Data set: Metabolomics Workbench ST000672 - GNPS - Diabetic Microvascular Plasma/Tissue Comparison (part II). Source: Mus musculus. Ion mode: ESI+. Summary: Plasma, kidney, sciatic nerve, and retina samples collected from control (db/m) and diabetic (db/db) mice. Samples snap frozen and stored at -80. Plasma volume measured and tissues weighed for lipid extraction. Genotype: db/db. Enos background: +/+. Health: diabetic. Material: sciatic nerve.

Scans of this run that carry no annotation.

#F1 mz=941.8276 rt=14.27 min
(941.822 10000),(856.738 860),(59.063 386),(883.771 158),(881.566 121),(881.758 121),(881.734 97),(856.515 60)

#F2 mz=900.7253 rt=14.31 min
(601.516 10000),(603.533 5476),(883.770 1530),(599.502 545),(184.073 458),(602.521 378),(600.501 254)

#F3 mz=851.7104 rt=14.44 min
(851.705 10000),(578.519 3074),(577.516 1644),(552.504 1136),(551.500 640),(549.480 81),(595.468 80),(550.490 72),(576.501 70),(580.529 65)

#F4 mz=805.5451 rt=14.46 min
(690.642 10000),(805.555 4326),(414.269 2512),(413.266 1671),(415.272 1660),(788.626 610),(689.646 590),(769.463 392),(718.546 369),(745.433 366),(707.592 308),(742.435 247),(782.554 223),(720.460 204)

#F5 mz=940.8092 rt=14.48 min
(940.816 10000),(855.738 5172),(882.744 888),(880.738 543),(782.563 529),(59.063 431),(853.577 427),(599.483 418),(880.641 416),(882.782 380),(855.576 374),(923.748 333),(757.620 302),(784.577 273),(880.707 271),(748.735 267),(881.598 253),(837.671 247),(882.660 235),(880.678 235),(88.114 217),(773.543 204),(641.557 185),(880.779 181),(877.557 181),(853.618 178),(839.672 177),(937.730 149),(923.714 148),(855.632 143),(845.526 142),(845.580 142),(802.538 138),(798.529 138),(792.466 137),(658.337 125)

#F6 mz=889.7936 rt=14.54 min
(889.795 10000),(590.524 617),(788.613 546),(704.665 485),(592.534 362),(602.523 317),(802.547 231),(59.063 230),(853.556 226),(604.538 215),(589.532 188),(591.538 174),(872.771 164),(589.512 159),(601.523 122),(690.649 115),(603.531 102),(184.073 97),(661.621 92),(616.533 89),(576.524 86),(504.344 71),(605.536 68),(804.536 68),(742.489 65),(829.552 57)

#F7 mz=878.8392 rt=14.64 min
(579.527 10000),(605.544 9854),(577.516 8092),(578.521 5998),(604.538 3454),(603.533 1189),(369.357 756),(576.505 740),(580.535 572),(861.792 551),(581.536 545),(598.492 535),(875.908 391)

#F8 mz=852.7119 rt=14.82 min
(852.708 10000),(579.524 1316),(578.519 1026),(553.509 403),(552.503 397),(577.518 279),(551.502 247),(793.567 140),(809.605 88),(850.024 78),(598.486 60),(817.660 59),(767.585 55)

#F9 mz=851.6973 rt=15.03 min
(851.702 10000),(578.520 3069),(577.516 1669),(552.505 1166),(551.499 678),(791.468 129),(550.488 116),(580.530 90),(816.663 74),(834.747 74),(576.503 73),(595.465 72),(597.480 66)

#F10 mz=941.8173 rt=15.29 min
(941.822 10000),(856.742 698),(59.063 393),(881.758 290),(881.571 162),(856.503 137),(883.762 134),(854.553 114),(783.572 77),(881.797 70),(782.576 66),(878.479 64),(856.565 57)

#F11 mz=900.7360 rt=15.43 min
(601.517 10000),(603.532 5573),(883.770 1558),(599.502 553),(602.522 386),(184.073 382),(600.505 265)

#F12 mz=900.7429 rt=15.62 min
(601.517 10000),(603.532 5569),(883.771 1552),(599.502 585),(602.519 396),(184.073 381),(600.504 245),(865.761 209)

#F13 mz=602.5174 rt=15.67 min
(602.513 10000),(88.113 2742),(212.118 858),(525.211 275),(585.437 233),(525.906 193),(416.259 110),(384.324 94),(555.261 57),(542.921 56),(537.247 56)

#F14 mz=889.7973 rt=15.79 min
(889.794 10000),(788.615 667),(590.522 638),(704.659 501),(592.540 449),(604.538 344),(853.547 316),(589.526 273),(602.523 265),(802.545 258),(59.064 235),(603.537 208),(807.609 199),(872.774 188),(601.516 182),(616.536 158),(690.630 145),(607.530 141),(184.074 135),(591.531 124),(804.557 120),(605.571 120),(621.485 111),(831.622 110),(829.460 110),(871.578 100),(802.508 96),(504.341 95),(853.606 87),(829.514 85),(605.267 83),(575.500 81),(802.627 66),(602.557 62),(851.562 62),(615.539 58)

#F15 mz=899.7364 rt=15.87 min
(602.521 10000),(600.504 6913),(601.517 5371),(882.758 4801),(599.501 3298),(604.536 866),(184.073 506),(603.533 487),(714.644 451),(864.747 444)

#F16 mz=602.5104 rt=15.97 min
(602.516 10000),(88.113 2399),(212.117 712),(525.218 277),(416.251 270),(417.250 188),(555.267 81),(537.252 80),(520.253 79),(507.149 52)

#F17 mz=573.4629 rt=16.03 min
(573.465 10000),(59.063 1434),(415.277 403),(513.219 280),(453.179 237),(513.172 168),(453.193 158),(88.115 116),(556.268 58)

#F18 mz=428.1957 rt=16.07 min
(102.129 10000),(428.197 9284),(88.113 6721),(271.153 2327),(367.950 1415),(323.951 442),(186.118 419),(185.117 418),(60.083 405),(100.113 369),(247.898 290),(116.142 265),(165.092 237),(356.875 232),(299.143 213),(264.954 200)

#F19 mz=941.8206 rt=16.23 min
(941.823 10000),(856.741 646),(59.063 339),(881.749 232),(881.610 144),(881.528 96),(883.780 80),(859.568 79),(881.575 72),(88.113 63)

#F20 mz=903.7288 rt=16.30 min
(903.738 10000),(604.534 3413),(603.531 1818),(602.519 628),(606.549 490),(601.516 346),(605.545 325),(886.791 300),(623.497 123),(621.481 76)

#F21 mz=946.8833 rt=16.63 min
(88.113 10000),(845.672 5830),(859.687 3326),(877.736 2735),(782.568 1623),(886.567 1570),(601.500 1423),(880.750 1331),(821.554 1134),(943.870 972),(928.594 964),(864.708 931),(723.478 851),(647.507 805),(861.621 774),(859.641 773),(184.072 716),(880.724 704),(864.635 698),(59.062 689),(601.546 647),(929.803 643),(575.497 633),(888.740 629),(886.628 628),(864.594 620),(864.663 620),(842.701 613),(835.615 610),(834.669 609),(265.250 601),(761.642 582),(59.066 567),(601.522 517)

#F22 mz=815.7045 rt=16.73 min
(815.694 10000),(184.073 1824),(728.556 539),(339.290 166),(630.543 148),(797.665 121),(185.076 121),(390.276 104),(661.599 97),(756.514 71),(587.537 70),(186.078 69),(674.521 67),(700.624 60),(661.636 55),(746.519 53),(125.000 52)

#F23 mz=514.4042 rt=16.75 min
(88.114 10000),(413.263 7625),(329.199 1008),(289.980 946),(371.170 892),(240.946 863),(454.233 790),(102.127 749),(497.458 619),(496.077 619),(456.218 593),(454.218 592),(429.238 576),(394.021 552),(352.009 521),(327.199 502),(175.127 490),(132.138 426),(437.253 387),(178.114 371),(394.204 368),(301.136 322),(116.140 299),(497.414 207),(472.194 201)

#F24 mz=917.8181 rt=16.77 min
(917.823 10000),(835.665 793),(59.063 362),(830.574 306),(832.583 199),(816.633 188),(776.582 155),(832.660 141),(822.483 140),(617.540 138),(864.531 134),(854.516 123),(618.540 121),(900.831 121),(747.477 120),(852.516 113),(776.611 113),(859.684 104),(857.710 104),(750.484 101),(88.112 101),(854.583 89),(882.578 85),(832.542 83),(858.613 79),(799.628 71),(689.631 71),(900.756 71),(899.733 71),(859.728 69),(832.684 68),(604.548 66),(857.686 64),(830.661 63),(816.671 63),(882.549 60)

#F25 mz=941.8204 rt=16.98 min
(941.821 10000),(856.740 615),(59.063 372),(881.751 282),(881.581 214),(881.620 188),(883.751 103),(856.708 101)

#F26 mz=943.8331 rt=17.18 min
(943.840 10000),(59.062 329),(88.114 193),(877.717 161),(842.666 142),(883.544 121),(883.615 97),(413.267 72),(883.761 65),(858.546 64),(858.587 64)

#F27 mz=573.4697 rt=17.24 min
(573.462 10000),(59.063 1381),(453.184 647),(413.278 537),(513.228 299),(88.112 124),(102.129 120),(415.283 108),(182.184 71),(556.258 62),(513.195 60),(412.341 54)

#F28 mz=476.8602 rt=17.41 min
(416.973 10000),(269.034 5359),(416.987 3336),(417.004 3336),(417.094 3336),(88.112 3067),(86.099 2273),(417.046 1668)

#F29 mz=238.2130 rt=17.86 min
(88.113 10000),(238.211 1256),(196.144 994),(136.922 436),(221.149 406),(196.105 369),(84.082 300),(177.949 291),(89.116 283),(137.040 277),(154.094 276),(112.050 212)

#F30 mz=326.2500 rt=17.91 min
(88.113 10000),(266.141 1580),(142.933 1378),(309.230 1216),(239.153 856),(84.084 845),(225.087 830),(309.159 730),(284.195 700),(239.169 642),(127.084 624),(100.109 415),(225.182 415),(59.060 319),(59.053 213),(224.132 207)

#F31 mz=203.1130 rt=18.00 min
(143.055 10000),(101.008 8696),(83.000 8501),(203.115 5474),(143.019 2018),(161.061 911),(101.971 627),(83.020 565),(101.950 548),(98.971 540),(162.002 494),(83.999 444),(143.034 441),(170.105 405),(102.094 392),(143.077 371),(91.055 370),(127.957 351),(142.938 348),(100.971 312),(111.004 307),(133.104 269),(128.946 264),(118.082 253),(57.985 236),(79.057 207)

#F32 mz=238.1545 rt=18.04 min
(238.151 10000),(88.114 4111),(136.919 2913),(196.116 2181),(196.148 2181),(84.083 1339),(112.052 1192),(151.084 837),(196.137 818),(127.052 659),(95.027 569),(179.152 521),(164.076 499),(137.074 456),(221.158 434),(98.974 387),(196.981 273),(154.914 242),(154.100 242)

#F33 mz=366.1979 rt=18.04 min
(279.092 10000),(366.203 5781),(88.113 2296),(200.012 1653),(201.044 1492),(200.004 826),(331.962 639),(286.895 594),(223.108 524),(100.115 351),(224.063 350)

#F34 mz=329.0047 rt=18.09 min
(329.006 10000),(98.986 9443),(253.000 3723),(174.991 3491),(176.988 2944),(251.000 2192),(102.130 1054),(269.119 978),(165.051 875),(88.112 779),(312.198 564),(268.971 558),(80.975 460),(59.062 344),(181.047 344)

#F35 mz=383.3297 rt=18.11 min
(383.331 10000),(322.991 2031),(130.934 1146),(218.946 931),(172.980 762),(218.917 490),(174.923 438),(112.922 422),(338.995 358),(295.190 349),(88.112 307),(256.961 292),(256.993 272),(202.969 271),(234.972 266),(278.969 263),(240.982 244),(263.048 242),(260.969 227),(366.160 222),(262.902 221),(174.977 219),(341.218 214),(200.934 211),(200.970 211),(236.954 204),(323.223 193),(213.126 193),(190.990 189),(323.176 171),(262.956 168),(156.925 166),(172.945 158),(81.071 157),(242.984 155),(180.976 150)

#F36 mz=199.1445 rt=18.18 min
(199.142 10000),(157.974 6416),(98.975 4888),(158.013 3447),(98.962 2959),(157.099 1903),(140.002 1771),(116.948 1528),(157.140 1481),(180.976 1248),(157.088 1242),(97.991 1044),(113.989 630),(84.089 464),(57.947 450),(141.103 401),(115.051 362),(57.939 353),(138.968 348),(181.021 341),(129.103 335),(85.038 311),(74.098 291),(72.045 286),(114.027 270),(56.967 255),(91.069 242),(74.944 219),(139.088 199),(126.962 190),(54.987 188),(54.994 188),(71.952 143),(57.943 128)

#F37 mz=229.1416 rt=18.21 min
(127.955 10000),(188.000 9090),(127.086 7007),(211.060 4815),(150.065 3046),(146.924 3012),(111.047 2911),(128.070 2813),(187.105 2267),(170.102 2162),(169.087 2155),(54.939 1228),(67.057 679)

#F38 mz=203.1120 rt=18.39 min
(143.055 10000),(101.009 8623),(82.999 8540),(203.114 3623),(143.020 2158),(161.069 818),(101.951 576),(185.087 501),(162.003 469),(111.008 427),(98.979 367),(186.115 352),(102.958 299),(102.094 223)

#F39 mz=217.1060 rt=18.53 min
(98.976 10000),(217.105 9077),(157.018 5083),(158.011 1465),(54.991 679),(173.086 657),(175.985 607),(159.034 577),(115.968 538),(155.073 492),(156.929 469),(100.075 458),(159.001 420),(200.150 412),(114.916 402),(175.089 385),(198.981 352),(59.062 352),(71.953 318),(128.058 283),(139.028 245),(129.073 236),(114.090 222),(112.923 221),(138.959 221)

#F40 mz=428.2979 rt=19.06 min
(428.301 10000),(88.113 6304),(102.129 5659),(271.153 3591),(100.113 2830),(299.148 612),(324.023 318),(165.091 227),(73.029 151),(121.060 130)
